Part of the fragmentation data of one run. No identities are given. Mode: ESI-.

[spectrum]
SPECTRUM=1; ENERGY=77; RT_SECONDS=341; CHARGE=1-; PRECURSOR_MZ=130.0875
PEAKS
130.0875   100

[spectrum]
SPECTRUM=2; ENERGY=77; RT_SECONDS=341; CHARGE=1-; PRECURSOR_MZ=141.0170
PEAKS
59.0139   100

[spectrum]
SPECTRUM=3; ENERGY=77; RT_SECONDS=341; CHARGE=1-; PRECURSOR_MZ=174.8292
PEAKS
50.4079   10; 53.3950   9; 126.4842   11; 149.0322   11; 174.8287   100

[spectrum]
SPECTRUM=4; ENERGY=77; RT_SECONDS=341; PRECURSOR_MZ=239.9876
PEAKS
78.0653   11; 100.9046   13; 111.0202   100; 127.9822   11; 155.0102   14

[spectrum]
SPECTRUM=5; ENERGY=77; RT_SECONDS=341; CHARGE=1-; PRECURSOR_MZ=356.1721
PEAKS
55.3224   70; 58.4210   69; 63.6805   85; 74.1995   67; 180.5810   100;
182.5077   64

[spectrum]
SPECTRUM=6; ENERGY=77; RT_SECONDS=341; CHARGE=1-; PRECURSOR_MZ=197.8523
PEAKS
45.9935   3; 61.9884   100; 197.8525   4

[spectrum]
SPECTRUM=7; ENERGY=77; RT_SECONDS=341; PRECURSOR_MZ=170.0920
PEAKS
57.0843   6; 72.0091   43; 109.0763   11; 153.0654   100; 170.0919   53

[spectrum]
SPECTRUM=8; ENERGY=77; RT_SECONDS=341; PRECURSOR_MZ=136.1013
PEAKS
54.8566   2; 66.6596   2; 126.0212   2; 136.1006   100

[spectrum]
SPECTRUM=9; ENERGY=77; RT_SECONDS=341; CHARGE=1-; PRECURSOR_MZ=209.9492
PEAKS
61.9884   100; 67.2195   5; 71.9529   5; 82.5200   5; 89.4206   5;
209.9497   7

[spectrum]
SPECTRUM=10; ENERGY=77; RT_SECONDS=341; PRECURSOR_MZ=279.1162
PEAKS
59.0140   10; 95.1030   8; 122.9569   8; 136.1640   9; 137.1046   100;
138.1601   8; 237.1069   10

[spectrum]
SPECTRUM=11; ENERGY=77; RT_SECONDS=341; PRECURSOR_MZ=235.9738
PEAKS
59.0139   100; 172.9895   8; 192.1166   11

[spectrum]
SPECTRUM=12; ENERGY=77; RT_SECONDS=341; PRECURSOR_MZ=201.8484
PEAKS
45.9934   6; 59.0139   57; 60.0174   9; 61.9885   100; 93.1174   5;
109.8907   6; 158.0359   6

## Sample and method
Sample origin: Escherichia coli
Instrument: Thermo Orbitrap Exploris 240
Strain: clinical isolate
Dose: 4x MIC
Material: bacterial cell pellet
Time: 0 h
Project: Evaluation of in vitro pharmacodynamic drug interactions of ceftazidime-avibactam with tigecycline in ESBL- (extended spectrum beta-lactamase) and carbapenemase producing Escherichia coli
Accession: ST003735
